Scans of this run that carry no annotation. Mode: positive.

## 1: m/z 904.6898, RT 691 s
836.6957 [1000]
837.6895 [429]
834.6757 [250]
838.6956 [170]
835.6910 [126]
834.5952 [84]
836.4913 [54]
901.6793 [44]
670.6066 [40]
902.6694 [38]
651.5303 [34]
837.4980 [33]
901.7865 [33]
838.6189 [32]
474.3177 [30]
158.9707 [29]
803.5925 [27]
644.5731 [26]
671.6040 [26]
840.6952 [23]
858.6554 [23]
184.9639 [23]
836.2148 [23]
838.5651 [23]
840.4353 [21]
140.0718 [21]
257.1317 [20]

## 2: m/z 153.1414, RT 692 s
153.1418 [1000]
125.1109 [106]
98.0931 [49]

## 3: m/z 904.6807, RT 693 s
836.6960 [1000]
837.6921 [486]
834.6824 [331]
835.6824 [154]
838.7013 [153]
901.6779 [106]
902.6667 [76]
634.4374 [70]
670.6144 [57]
644.6072 [53]
834.5406 [50]
902.7349 [46]
858.6877 [44]
837.5425 [38]
871.6342 [38]
841.4810 [36]
562.5065 [31]
107.0890 [28]
828.6356 [27]
237.1233 [27]
836.3901 [27]
312.0472 [26]
201.1320 [26]
283.0293 [24]
261.0207 [24]
859.6219 [24]
221.0382 [24]
841.5414 [24]
203.1746 [23]
302.2327 [23]
836.4451 [23]
840.4923 [23]
900.6984 [23]
243.0048 [23]
146.9819 [22]
597.4124 [22]

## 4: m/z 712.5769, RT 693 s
644.5892 [1000]
645.5969 [482]
646.5938 [145]
429.4213 [33]
709.5857 [29]
710.5925 [27]
645.4831 [26]
710.6475 [25]
644.4114 [24]
646.5153 [24]
645.4337 [23]
712.5798 [21]

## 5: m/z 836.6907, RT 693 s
836.6930 [1000]
834.6785 [292]
834.6290 [141]
833.6131 [60]
832.7557 [56]
815.7497 [54]
833.7505 [45]
814.7440 [44]
282.2754 [35]
184.0735 [27]
815.6691 [27]
816.7333 [27]
216.9207 [22]
801.5789 [21]
833.4985 [16]
634.4420 [16]
832.6728 [12]
364.3361 [12]
834.4068 [12]
149.1326 [11]
220.0873 [11]
818.7078 [11]
802.5783 [11]
146.9822 [11]
244.0638 [11]
786.7313 [10]
775.5043 [10]
788.6619 [10]
801.5222 [10]
95.0890 [10]
203.1789 [10]
652.5116 [10]
833.8374 [10]
770.5690 [10]
774.5877 [10]
817.7584 [10]

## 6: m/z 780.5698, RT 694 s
644.5892 [1000]
645.5910 [344]
646.6035 [111]
777.6240 [57]
146.9858 [52]
647.5922 [48]
778.6681 [44]
778.6172 [40]
778.7612 [39]
723.4699 [37]
644.4094 [34]
599.5110 [33]
368.2505 [25]
776.6279 [25]
776.7091 [23]
577.4740 [21]

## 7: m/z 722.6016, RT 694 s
722.6010 [1000]
439.3752 [119]
685.4401 [117]
720.6254 [116]
542.4893 [95]
720.5952 [87]
719.5762 [78]
720.5602 [78]
666.4712 [74]
720.6977 [70]
719.7497 [67]
184.0729 [62]
438.3519 [54]
667.4960 [52]
688.6533 [52]
164.0178 [49]
144.0523 [48]
706.5980 [47]
719.6699 [47]
706.6476 [47]
312.2870 [45]
656.5842 [45]
135.1255 [44]
707.6323 [41]
704.6073 [39]
342.2813 [38]
439.3332 [36]
466.3402 [35]
116.0753 [34]
463.3581 [34]
520.4050 [34]
126.0978 [34]
168.1492 [34]

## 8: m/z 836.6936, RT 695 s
836.6964 [1000]
834.6797 [241]
184.0761 [58]
815.7385 [55]
833.7318 [51]
833.6243 [47]
814.7415 [39]
816.7514 [39]
832.7562 [38]
203.0550 [24]
137.1335 [23]
832.6744 [21]
816.6602 [18]
802.5789 [18]
282.2881 [18]
282.2619 [16]
817.7590 [16]
634.4326 [15]
283.2818 [15]
251.1843 [14]
670.6149 [12]
269.2922 [12]
146.9734 [12]
467.3014 [11]
166.1161 [11]
226.9546 [11]
834.4451 [11]
276.2521 [10]
786.7184 [10]
803.6058 [10]
819.6750 [10]
785.6975 [10]
670.5620 [10]
158.9644 [10]
832.5659 [10]
833.5204 [10]

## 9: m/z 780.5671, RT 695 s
644.5914 [1000]
645.5969 [440]
146.9861 [110]
646.6048 [84]
777.6373 [74]
778.6241 [70]
723.4802 [59]
599.4959 [53]
577.5210 [36]
776.6359 [29]
367.2524 [29]
577.4904 [28]
778.7239 [27]
724.5033 [24]
368.2328 [22]
647.5828 [20]

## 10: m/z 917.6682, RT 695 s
917.6660 [1000]
226.9530 [991]
852.5288 [386]
158.9674 [361]
164.9234 [183]
644.6020 [167]
852.6911 [156]
257.0714 [153]
853.5270 [149]
915.6548 [148]
294.9340 [112]
848.6914 [111]
227.9542 [110]
258.0815 [87]
645.5752 [83]
849.7013 [77]
850.6122 [77]
732.5698 [75]
899.6981 [69]
850.6736 [67]
164.8992 [66]
915.8173 [62]
243.0546 [59]
853.3879 [57]
644.5386 [54]
898.8088 [53]
915.7799 [50]
853.6346 [49]
874.5073 [49]
885.6686 [44]
242.0504 [43]
854.5584 [42]
914.6717 [41]
226.8795 [41]
854.5018 [41]
901.7787 [40]

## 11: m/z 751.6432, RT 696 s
751.6419 [1000]
749.6274 [723]
748.6235 [443]
749.5253 [172]
184.0743 [149]
682.5913 [131]
409.3334 [127]
748.5122 [106]
749.7067 [104]
659.5938 [102]
469.3643 [94]
735.6814 [93]
422.2690 [88]
681.5896 [88]
146.9854 [87]
749.4847 [77]
258.1914 [74]
660.5866 [73]
473.4910 [71]
714.5350 [68]
720.6264 [68]
337.3172 [66]
710.3765 [66]
448.2536 [65]
733.6327 [64]
264.2701 [59]
732.6579 [59]
137.0667 [58]
719.5188 [57]
702.5972 [56]
437.3599 [55]
165.1214 [54]
397.3193 [54]
709.5470 [53]

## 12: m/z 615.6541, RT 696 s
615.6526 [1000]
613.6271 [42]
613.5746 [19]
585.6091 [12]
359.3422 [6]
333.3264 [5]

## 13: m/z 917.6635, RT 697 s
917.6620 [1000]
226.9522 [819]
158.9676 [322]
257.0781 [318]
852.5239 [245]
164.9252 [215]
644.6008 [130]
294.9398 [114]
853.5322 [109]
915.6574 [100]
850.6924 [94]
645.6066 [82]
644.5611 [80]
257.0452 [78]
848.7028 [77]
852.6030 [75]
852.6885 [63]
646.6005 [60]
851.7098 [60]
915.5222 [47]
885.6122 [46]
885.6514 [46]
258.0785 [45]
146.9870 [44]
849.7214 [42]
851.6795 [41]
854.7451 [41]
898.8016 [41]
899.8350 [40]
227.9604 [35]
853.6692 [35]
854.4824 [35]
782.5941 [34]
914.6614 [33]
868.7966 [33]
159.9747 [32]

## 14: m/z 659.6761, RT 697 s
657.6760 [1000]
657.6107 [600]
627.6212 [241]
641.6489 [203]
642.6655 [166]
656.6061 [134]
656.6854 [133]
628.6392 [124]
333.3174 [123]
643.6675 [114]
627.5505 [111]
656.6517 [96]
657.4737 [95]
326.3426 [88]
283.2977 [84]
377.3952 [64]
335.3168 [64]
377.3688 [63]
639.6307 [61]
321.3336 [61]
302.2818 [56]
391.4022 [53]
624.5729 [53]
269.2464 [52]
657.3701 [50]
403.3953 [47]
389.3631 [46]
560.4452 [46]
620.4152 [46]
630.6214 [46]
644.6136 [46]
98.1085 [43]
221.2214 [43]
336.3012 [43]
213.1149 [43]
480.3380 [43]

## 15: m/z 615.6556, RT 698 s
615.6544 [1000]
613.6400 [59]
585.5951 [10]

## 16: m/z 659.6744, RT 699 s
657.6688 [1000]
641.6744 [320]
656.6122 [240]
657.5302 [161]
627.6106 [139]
656.6841 [135]
335.3001 [107]
627.6534 [104]
340.3546 [89]
642.6542 [80]
333.3241 [78]
657.4306 [69]
628.6489 [68]
326.2987 [67]
391.3896 [66]
625.6498 [65]
642.7003 [65]
166.1568 [61]
642.6007 [60]
209.0984 [60]
403.3588 [60]
326.3385 [58]
628.5884 [58]
639.6605 [58]
403.3902 [54]
576.6042 [54]
631.5915 [54]
347.3310 [51]
361.3647 [51]
377.3701 [51]
130.0620 [50]
96.0955 [50]
376.3719 [50]
641.5579 [50]
333.2057 [49]
153.0487 [49]

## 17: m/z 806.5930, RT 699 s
670.6113 [1000]
671.6123 [579]
146.9863 [202]
625.5156 [165]
603.5439 [98]
672.6240 [91]
804.7455 [85]
626.5060 [82]
671.5278 [76]
428.3635 [70]
804.7975 [63]
803.7185 [62]
804.6976 [61]
749.5175 [56]
804.5930 [55]
736.5545 [52]
184.0729 [50]
521.3760 [45]
737.6315 [45]
223.1721 [43]
673.6040 [43]
603.4906 [42]
736.6155 [42]
803.4604 [42]
803.5944 [41]
644.4582 [41]
185.0606 [40]
806.5889 [40]
158.0879 [39]
787.6857 [37]
175.1063 [37]
670.4399 [37]
803.8039 [37]
247.2370 [36]
376.2724 [36]
804.5463 [36]

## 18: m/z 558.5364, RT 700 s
540.5472 [1000]
541.5450 [489]
556.5596 [227]
542.5572 [89]
540.4628 [76]
542.5197 [65]
216.9268 [54]
542.4650 [44]
109.1089 [43]
541.4553 [43]
511.5434 [40]
280.1555 [38]
158.9705 [37]
556.3812 [37]

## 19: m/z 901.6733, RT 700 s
836.6946 [1000]
901.6672 [839]
837.7014 [441]
834.6820 [306]
835.6874 [248]
899.7589 [107]
838.7172 [96]
226.9516 [74]
832.6960 [72]
899.5948 [71]
158.9756 [70]
836.5184 [70]
256.2131 [63]
899.6345 [62]
243.0611 [59]
766.5670 [59]
898.7463 [57]
897.8951 [56]
514.5370 [54]
834.5598 [54]
226.9086 [53]
695.6184 [52]
835.5977 [51]
287.2469 [48]
235.0910 [46]
312.0275 [46]
146.9730 [43]
318.2168 [43]
710.6006 [43]
218.2051 [42]
776.5575 [42]
833.6166 [42]
649.5169 [41]
263.1249 [40]
485.3441 [40]

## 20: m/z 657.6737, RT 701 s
655.6769 [1000]
627.6372 [723]
627.6690 [679]
641.6562 [608]
655.6031 [569]
655.5770 [547]
268.2928 [404]
333.3229 [377]
643.6742 [306]
655.4908 [279]
654.5366 [270]
598.5648 [233]
335.2795 [228]
628.6675 [221]
642.6855 [206]
405.4150 [196]
269.2971 [184]
377.3971 [184]
586.5442 [181]
628.5996 [179]
191.1873 [172]
402.3111 [172]
640.5436 [169]

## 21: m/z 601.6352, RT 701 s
601.6361 [1000]
264.2680 [69]
599.5533 [44]
599.5926 [30]
598.6283 [27]
598.5005 [25]
586.5416 [25]
599.5120 [23]
598.5568 [21]
585.5471 [19]
158.9625 [17]
282.2727 [17]
292.2635 [16]
319.3058 [15]
572.5948 [15]
586.5959 [15]
217.2015 [15]
484.4399 [14]
147.1152 [14]
226.9562 [13]
165.0204 [13]
320.2917 [13]
503.5027 [12]

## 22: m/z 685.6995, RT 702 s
685.6979 [1000]
683.6479 [130]
683.6931 [124]
682.5871 [57]
656.6785 [46]
282.2759 [45]
363.3628 [41]
683.5508 [39]
682.7003 [36]
667.6867 [33]
349.3531 [30]
447.4450 [27]
147.1236 [26]
682.6424 [25]
431.4518 [25]
226.2499 [23]
390.2844 [23]
398.3572 [23]
655.6586 [23]
327.3653 [22]
573.2516 [22]
218.1595 [22]
213.1611 [21]
473.4568 [21]
123.1244 [20]
209.1162 [20]
318.1873 [20]

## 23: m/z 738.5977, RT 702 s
670.6061 [1000]
671.6178 [620]
670.5350 [293]
672.6177 [203]
671.5299 [141]
735.7234 [110]
736.5776 [106]
735.5942 [101]
736.6596 [73]
735.6757 [61]
184.0819 [56]
671.4521 [55]
736.7333 [54]
735.5450 [46]
158.9650 [43]
369.2330 [41]
458.4453 [37]
256.2117 [35]
457.3522 [34]
105.0749 [34]
181.1607 [33]
674.5660 [33]
459.4420 [32]
603.4958 [32]
367.2413 [32]
348.3114 [31]
368.1485 [31]
734.6103 [31]
602.5472 [31]
304.2175 [30]
362.2899 [30]
240.2487 [30]
308.3365 [29]

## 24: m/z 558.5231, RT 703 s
558.5235 [1000]
540.5458 [138]
541.5541 [66]
556.5883 [31]
556.5079 [19]
542.5501 [12]
541.4493 [10]
540.3392 [8]
540.4327 [8]
158.9514 [6]
320.2817 [6]
540.3995 [6]
185.1354 [6]
528.4807 [6]

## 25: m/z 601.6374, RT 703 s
601.6351 [1000]
599.5991 [63]
599.5452 [63]
598.6283 [34]
571.5866 [32]
264.2634 [27]
599.6555 [22]
574.5677 [19]
264.2009 [19]
306.2797 [18]
599.4380 [18]
226.9500 [17]
158.9674 [17]
571.4917 [16]
389.3756 [16]
337.3607 [15]
584.6048 [14]
263.2407 [14]
295.2670 [13]
149.1249 [12]

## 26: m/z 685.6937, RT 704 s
685.6965 [1000]
683.5992 [82]
683.7057 [80]
683.6547 [72]
682.6635 [35]
682.6251 [35]
321.3358 [32]
363.3568 [32]
683.5447 [28]
683.4474 [27]
667.6335 [23]
588.6111 [22]
668.6155 [20]
405.3819 [19]
682.5638 [19]
620.4253 [18]
667.5924 [18]
350.3655 [17]
349.3503 [17]
655.6976 [17]
363.4021 [16]
447.4559 [16]
389.3599 [16]
589.5839 [16]
165.0935 [16]
368.3900 [16]
376.3405 [15]
666.6146 [15]
275.1743 [15]
395.4051 [15]
149.1195 [14]
429.4038 [14]
244.1324 [14]
282.2204 [14]
414.3914 [14]
161.1307 [13]

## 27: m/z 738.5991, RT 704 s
670.6056 [1000]
671.6160 [558]
670.4675 [178]
671.5436 [164]
672.6035 [135]
735.7244 [114]
736.6110 [106]
367.2516 [102]
735.6889 [92]
736.5704 [92]
736.7092 [91]
738.5971 [76]
602.5833 [75]
735.6519 [70]
671.4842 [61]
226.9595 [60]
735.5478 [56]
736.7518 [50]
673.6195 [49]
132.1035 [46]
602.4874 [44]
123.1170 [42]
604.4946 [42]
558.5118 [41]
367.2073 [41]
600.4764 [41]
366.3811 [40]
365.3677 [40]
694.5369 [39]
672.5343 [37]
734.7007 [37]
436.3569 [37]
333.1257 [36]
327.2069 [35]
332.2587 [35]
721.5989 [35]

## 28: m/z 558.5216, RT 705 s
558.5218 [1000]
540.5447 [124]
541.5420 [52]
556.5855 [29]
542.5501 [11]
540.4084 [7]
111.0996 [5]
556.4515 [5]
539.4279 [5]

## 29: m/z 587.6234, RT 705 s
587.6196 [1000]
584.5322 [151]
585.5279 [94]
584.6077 [77]
585.6080 [58]
113.1063 [17]
569.5812 [16]
584.4356 [13]
107.9749 [13]
453.2362 [12]
292.2793 [11]
122.0704 [10]
111.1239 [10]
317.2130 [10]
270.9727 [10]

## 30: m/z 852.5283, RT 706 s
852.5261 [1000]
850.6901 [171]
226.9505 [144]
158.9686 [135]
648.4569 [100]
849.6969 [93]
645.5910 [85]
783.5702 [84]
644.5913 [77]
782.5605 [76]
146.9855 [76]
732.5828 [65]
848.7071 [52]
850.5467 [52]
772.5737 [48]
600.5034 [46]
849.6068 [43]
648.3952 [42]
734.6008 [42]
286.9752 [42]
723.5050 [41]
484.3232 [36]
850.8206 [36]
599.5021 [35]
733.5302 [34]
135.0023 [34]
644.5457 [34]
784.4784 [34]
781.6117 [32]
849.4877 [32]
465.4252 [31]
833.7030 [31]
198.1271 [31]
588.5154 [31]
149.1079 [31]
733.5868 [31]

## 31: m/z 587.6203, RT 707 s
587.6196 [1000]
584.5286 [103]
585.5449 [88]
585.6111 [71]
584.6002 [64]
584.4478 [36]
585.4482 [23]
585.3954 [13]
568.5918 [12]
557.5743 [11]
115.9709 [11]
95.0911 [10]
290.2844 [10]

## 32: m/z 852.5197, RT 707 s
852.5279 [1000]
158.9666 [185]
226.9534 [139]
850.6801 [139]
849.6871 [91]
849.7129 [91]
782.5718 [83]
644.5879 [79]
146.9843 [70]
848.7222 [68]
723.4743 [59]
732.5536 [59]
224.0934 [57]
714.5265 [49]
598.5544 [47]
772.5460 [47]
286.9842 [47]
312.0398 [44]
121.1074 [42]
649.4628 [42]
724.4828 [40]
527.3520 [38]
136.0159 [37]
527.2306 [34]
849.8007 [34]
176.9640 [34]
216.1180 [34]
733.4971 [33]
112.1140 [33]
358.2878 [32]
813.7498 [32]
133.1109 [31]
573.1213 [31]
310.9978 [30]
648.3950 [30]
780.6233 [30]

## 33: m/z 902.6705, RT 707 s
902.6700 [1000]
836.6838 [776]
837.6929 [399]
834.6956 [351]
836.5897 [316]
226.9496 [276]
834.6497 [193]
838.7122 [155]
899.6431 [129]
835.6880 [116]
836.5327 [106]
900.6294 [103]
158.9739 [100]
765.6375 [90]
837.3084 [89]
146.9832 [86]
837.5315 [85]
766.5472 [84]
899.6084 [78]
834.5786 [74]
837.6135 [71]
858.6431 [66]
900.7061 [65]
885.6249 [62]
221.2106 [61]
900.7718 [60]
164.8855 [59]
286.9984 [59]
634.4443 [59]
362.9124 [57]
766.6129 [57]
767.6682 [55]
218.1074 [54]
207.1433 [53]
149.1403 [52]
870.6754 [52]

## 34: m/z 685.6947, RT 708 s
685.6941 [1000]
683.6162 [26]
682.5895 [21]
363.3677 [17]
683.7149 [16]
240.2733 [15]
655.6686 [11]
347.3412 [11]
431.4153 [11]
429.4233 [10]
667.6106 [10]
683.4600 [9]
268.2963 [8]
343.2247 [8]
588.6180 [8]
173.1070 [8]
366.1277 [7]
282.2722 [7]
349.3542 [7]
269.3029 [7]
683.8824 [7]
669.6729 [7]

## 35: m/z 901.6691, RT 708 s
901.6718 [1000]
836.6967 [372]
837.6995 [145]
834.6846 [129]
836.6040 [84]
226.9494 [78]
835.6684 [61]
899.6553 [60]
899.6198 [59]
899.7362 [48]
898.7311 [48]
158.9673 [47]
836.4302 [46]
899.8101 [43]
834.5968 [42]
835.6154 [41]
146.9840 [39]
765.6508 [39]
767.6547 [38]
836.5243 [35]
767.6216 [31]
858.6769 [31]
489.1993 [29]
833.6130 [29]
832.6609 [27]
177.1352 [27]
584.5376 [26]
765.5842 [26]
280.9803 [26]
204.1322 [25]
898.6128 [25]
124.0777 [24]
137.0542 [24]
574.4515 [24]
838.6876 [24]
644.5957 [24]

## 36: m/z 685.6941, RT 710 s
685.6967 [1000]
683.6746 [40]
683.6360 [28]
363.3640 [15]
432.4447 [14]
403.4044 [14]
682.6987 [13]
655.6738 [13]
682.5933 [13]
682.6349 [12]
668.6207 [11]
544.5901 [10]
669.6451 [10]
683.5475 [10]
264.2528 [10]
268.2903 [10]
667.6183 [10]
334.2987 [8]
226.2567 [7]
444.3831 [7]
175.0399 [7]
349.3545 [7]
671.0887 [6]
346.2844 [6]
445.3328 [6]
474.4151 [6]
455.0973 [6]
377.3832 [6]
419.3809 [6]
161.1399 [6]
505.2021 [6]
668.5801 [6]
316.2461 [6]
350.2733 [6]
431.4214 [6]
614.8937 [6]

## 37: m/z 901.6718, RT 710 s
901.6674 [1000]
836.7068 [250]
837.7112 [161]
834.6818 [97]
899.7073 [60]
835.6345 [57]
835.6780 [51]
898.7234 [44]
197.0801 [43]
226.9558 [42]
834.6062 [35]
838.7093 [34]
766.6391 [31]
149.1357 [30]
837.5063 [27]
257.0795 [26]
158.9688 [25]
836.4744 [25]
885.6728 [25]
899.5430 [24]
898.8047 [23]
296.9840 [22]
886.6755 [22]
880.8218 [21]
104.0728 [21]
175.1493 [21]
837.5626 [20]
832.6671 [20]
836.3517 [20]
838.3747 [20]

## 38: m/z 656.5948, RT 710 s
656.5964 [1000]
654.6118 [431]
268.2963 [135]
653.5557 [125]
627.5716 [101]
226.9528 [85]
653.6258 [83]
627.6210 [76]
641.6617 [65]
264.2707 [63]
389.3827 [62]
374.3083 [57]
585.3673 [57]
347.3112 [57]
640.6436 [56]
376.3911 [55]
642.6509 [55]
377.4300 [54]
240.2580 [54]
306.3363 [52]
654.4432 [52]

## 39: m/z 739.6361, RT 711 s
739.6420 [1000]
670.6137 [758]
671.6151 [308]
397.3295 [172]
672.6173 [159]
737.6505 [86]
673.6211 [82]
602.5549 [71]
737.6031 [66]
647.6018 [64]
367.2416 [56]
457.3391 [54]
737.5735 [53]
707.5576 [49]
370.3572 [47]
459.4428 [44]
109.0817 [44]
736.6008 [43]
323.2581 [39]
707.6217 [38]
736.5576 [37]
704.5964 [37]
709.7458 [35]
723.7409 [35]
722.6562 [34]
648.5732 [33]
709.5994 [31]
557.4867 [31]
604.6045 [31]
454.2378 [31]
441.3519 [30]
184.0716 [29]
603.5541 [28]
408.2202 [27]
672.4879 [27]
205.1008 [26]

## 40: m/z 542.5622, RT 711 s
542.5637 [1000]
540.5366 [59]
256.2693 [54]
527.5231 [38]
311.2982 [36]
526.5505 [31]
135.0068 [31]
160.0366 [19]
283.2592 [18]
526.5054 [18]
528.5087 [18]
204.0754 [17]

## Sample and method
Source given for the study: animalia
Acquired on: maXis
Preparation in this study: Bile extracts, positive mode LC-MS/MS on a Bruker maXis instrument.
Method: positive mode LC-MS/MS, maXis
Material: bile
Data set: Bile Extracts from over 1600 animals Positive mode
